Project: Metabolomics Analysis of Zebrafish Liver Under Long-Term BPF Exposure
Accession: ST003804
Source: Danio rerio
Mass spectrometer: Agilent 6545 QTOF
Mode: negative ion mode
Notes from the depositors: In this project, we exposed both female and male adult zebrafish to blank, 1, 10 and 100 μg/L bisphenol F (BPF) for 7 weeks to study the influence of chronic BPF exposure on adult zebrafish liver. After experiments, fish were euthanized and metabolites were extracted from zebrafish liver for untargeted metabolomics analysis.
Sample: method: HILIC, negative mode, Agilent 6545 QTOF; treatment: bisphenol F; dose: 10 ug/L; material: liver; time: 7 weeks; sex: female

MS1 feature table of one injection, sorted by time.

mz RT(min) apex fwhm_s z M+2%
191.0 7.17 2.8e2 9 - -
96.0 7.23 3.9e2 25 - -
560.9 7.25 2.9e2 43 - -
121.0 7.30 2.5e2 7 - -
160.0 7.33 3.6e2 5 - -
85.0 7.37 3.0e2 11 - -
699.1 7.55 3.1e2 5 - -
115.1 7.58 3.8e2 41 - -
85.0 7.58 2.8e2 6 - -
322.0 7.65 2.9e2 5 - -
96.0 8.06 3.5e2 28 - -
143.1 8.23 3.4e2 21 - -
166.1 8.23 3.2e2 8 - -
143.1 8.49 3.3e2 10 - -
483.0 8.49 3.0e2 11 - -
442.0 8.56 3.4e2 6 - -
85.0 8.58 3.2e2 8 - -
260.9 8.72 3.3e2 9 - -
81.0 8.76 3.2e2 55 - -
276.9 8.77 3.2e2 4 - -
115.1 8.82 3.7e2 137 - -
97.0 9.16 3.1e2 19 - -
97.0 9.27 3.5e2 22 - -
293.2 9.32 2.8e2 18 - -
123.0 9.35 3.0e2 12 - -
133.0 9.39 3.7e2 64 - -
302.1 9.39 3.4e2 6 - -
87.0 9.40 2.8e2 15 - -
143.1 9.42 3.1e2 27 - -
166.1 9.52 2.9e2 12 - -
157.1 9.64 2.9e2 18 - -
85.0 9.64 2.6e2 8 - -
85.0 9.95 2.9e2 16 - -
143.1 10.00 2.7e2 9 - -
560.9 10.12 2.7e2 38 - -
81.0 10.18 2.5e2 9 - -
145.0 10.35 2.8e2 12 - -
174.0 10.48 3.5e2 54 - -
97.0 10.52 3.5e2 27 - -
133.0 10.58 3.1e2 9 - -
560.9 10.65 3.1e2 32 - -
143.1 10.66 3.0e2 6 - -
115.1 10.70 3.8e2 95 - -
81.0 10.76 2.8e2 12 - -
174.0 10.90 2.5e2 10 - -
97.0 11.05 3.3e2 20 - -
143.1 11.11 3.4e2 11 - -
81.0 11.38 2.5e2 9 - -
293.2 11.43 3.7e2 227 - -
97.0 11.43 3.1e2 22 - -
560.9 11.56 2.5e2 7 - -
157.1 11.74 2.5e2 8 - -
97.0 11.87 3.1e2 14 - -
250.0 11.97 3.2e2 67 - -
194.9 12.54 2.8e2 10 - -
115.1 12.57 2.9e2 28 - -
339.9 12.87 3.5e2 29 - -
81.0 12.94 3.1e2 10 - -
133.0 13.10 3.5e2 38 - -
97.0 13.43 2.5e2 8 - -
115.1 13.48 3.6e2 11 - -
96.0 13.55 3.2e2 21 - -
107.9 13.57 2.7e2 8 - -
81.0 13.62 3.1e2 13 - -
234.9 13.67 3.7e2 61 - -
133.0 13.75 3.2e2 9 - -
77.0 13.77 3.2e2 25 - -
81.0 14.21 3.1e2 11 - -
337.9 14.33 2.7e2 9 - -
77.0 14.43 3.5e2 28 - -
173.0 14.54 2.7e2 12 - -
96.0 14.99 3.0e2 8 - -
81.0 15.07 2.2e2 9 - -
123.9 15.17 3.1e2 17 - -
77.0 15.22 2.8e2 18 - -
293.2 15.24 2.6e2 16 - -
96.0 15.49 2.9e2 20 - -
123.9 15.72 3.1e2 18 - -
96.0 15.97 3.2e2 14 - -
325.0 16.12 2.8e2 10 - -
246.0 16.20 3.2e2 22 - -
183.0 16.32 3.8e2 17 - -
325.0 16.37 3.2e2 56 - -
265.0 16.39 3.2e2 12 - -
103.0 16.45 3.5e2 14 - -
183.0 16.52 3.1e2 14 - -
491.0 16.57 3.2e2 34 - -
415.0 16.64 2.4e2 11 - -
246.0 16.70 3.1e2 12 - -
85.0 16.75 3.6e2 7 - -
95.0 16.77 2.5e2 7 - -
491.0 16.79 3.5e2 17 - -
183.0 16.80 2.7e2 6 - -
495.0 16.94 2.7e2 10 - -
491.0 17.34 3.5e2 93 - -
85.0 17.42 3.0e2 13 - -
95.0 17.45 3.0e2 11 - -
183.0 17.70 3.0e2 21 - -
325.0 17.96 3.0e2 59 - -
246.0 18.01 3.5e2 8 - -
246.0 18.14 2.9e2 15 - -
95.0 18.36 3.0e2 9 - -
265.0 18.56 3.0e2 14 - -
183.0 18.59 2.5e2 6 - -
246.0 18.61 2.7e2 13 - -
85.0 18.71 3.9e2 38 - -
196.0 18.74 3.6e2 77 - -
95.0 18.77 3.2e2 27 - -
183.0 18.84 2.7e2 8 - -
491.0 18.92 2.9e2 17 - -
491.0 19.07 3.1e2 27 - -
129.0 19.16 2.6e2 6 - -
246.0 19.46 3.4e2 23 - -
85.0 19.57 3.7e2 32 - -
95.0 19.79 3.5e2 26 - -
246.0 19.87 3.3e2 7 - -
325.0 19.87 3.0e2 15 - -
495.0 19.91 2.6e2 14 - -
183.0 19.94 2.8e2 19 - -
196.0 19.97 3.4e2 128 - -
85.0 19.97 3.3e2 21 - -
325.0 20.04 3.5e2 10 - -
103.0 20.07 3.4e2 17 - -
183.0 20.16 3.2e2 19 - -
491.0 20.21 3.0e2 41 - -
95.0 20.26 3.6e2 27 - -
129.0 20.36 3.1e2 28 - -
325.0 20.39 3.0e2 20 - -
246.0 20.41 3.1e2 35 - -
281.0 20.47 3.5e2 12 - -
491.0 20.49 3.1e2 20 - -
957.0 20.69 3.0e2 24 - -
281.0 20.71 3.6e2 34 - -
95.0 20.74 3.1e2 14 - -
246.0 20.91 2.9e2 10 - -
325.0 20.94 2.8e2 5 - -
183.0 21.26 3.1e2 12 - -
129.0 21.43 3.4e2 12 - -
196.0 21.54 3.7e2 80 - -
85.0 21.54 3.6e2 17 - -
491.0 21.54 2.5e2 21 - -
246.0 21.61 2.6e2 10 - -
95.0 21.66 3.1e2 12 - -
491.0 21.78 3.2e2 40 - -
325.0 21.89 2.7e2 6 - -
265.0 21.93 3.0e2 9 - -
129.0 22.06 2.9e2 19 - -
495.0 22.11 2.7e2 10 - -
183.0 22.19 3.0e2 13 - -
415.0 22.38 2.8e2 13 - -
265.0 22.41 3.2e2 10 - -
325.0 22.44 3.0e2 26 - -
246.0 22.56 2.6e2 8 - -
491.0 22.74 3.0e2 39 - -
196.0 22.81 3.2e2 22 - -
495.0 22.84 3.2e2 9 - -
129.0 22.84 2.4e2 10 - -
957.0 22.89 2.4e2 6 - -
325.0 22.91 3.4e2 29 - -
95.0 22.96 3.0e2 18 - -
246.0 23.19 3.5e2 35 - -
129.0 23.21 2.8e2 4 - -
491.0 23.29 3.2e2 33 - -
95.0 23.33 2.9e2 9 - -
129.0 23.34 3.0e2 6 - -
957.0 23.38 2.8e2 22 - -
957.0 23.68 2.8e2 15 - -
495.0 23.69 2.5e2 21 - -
246.0 23.71 2.8e2 24 - -
196.0 23.78 3.1e2 27 - -
